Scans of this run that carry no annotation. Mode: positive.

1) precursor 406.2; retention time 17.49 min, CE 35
S [50-100%]: [259.1]
W [0-15%]: [388.1]

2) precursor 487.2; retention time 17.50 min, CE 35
S [50-100%]: [144.2 161.1]
W [0-15%]: [143.3]

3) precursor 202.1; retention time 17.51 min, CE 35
S [50-100%]: [130.0 174.1]
M [15-50%]: [98.3 132.1 156.1 159.2 165.9 175.1 184.1]
W [0-15%]: [85.3 108.2 114.2 118.0 138.2 160.1 161.2 167.1 185.2]

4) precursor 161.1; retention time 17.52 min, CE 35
S [50-100%]: [144.1]

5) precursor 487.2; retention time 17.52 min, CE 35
S [50-100%]: [144.1 161.2]
W [0-15%]: [143.1 262.2 325.1]

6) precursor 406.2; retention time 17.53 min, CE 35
S [50-100%]: [259.2]
W [0-15%]: [285.0 388.2]

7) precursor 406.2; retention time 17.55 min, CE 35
S [50-100%]: [259.1]
W [0-15%]: [285.1 388.1]

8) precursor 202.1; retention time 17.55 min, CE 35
S [50-100%]: [130.1 159.2 167.1 174.1]
M [15-50%]: [85.0 113.2 134.2 138.2 156.2 166.1 174.8 184.1 187.6]
W [0-15%]: [71.9 132.1 139.9 161.1 170.7]

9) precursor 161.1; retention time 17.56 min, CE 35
S [50-100%]: [144.1]

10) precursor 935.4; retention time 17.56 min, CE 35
S [50-100%]: [917.5]
M [15-50%]: [755.5 916.3]
W [0-15%]: [265.4 593.6 653.4 773.6 881.8 899.6]

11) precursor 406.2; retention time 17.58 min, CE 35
S [50-100%]: [259.1]
W [0-15%]: [276.9 388.1]

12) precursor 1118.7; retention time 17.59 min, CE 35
S [50-100%]: [924.4 1086.4]

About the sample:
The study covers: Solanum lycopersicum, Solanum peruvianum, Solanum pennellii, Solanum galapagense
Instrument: LTQ-FT (Thermo Fisher Scientific)
Sample: cultivar: Furikoma; organism: Solanum lycopersicum; tissue: fruit
Project: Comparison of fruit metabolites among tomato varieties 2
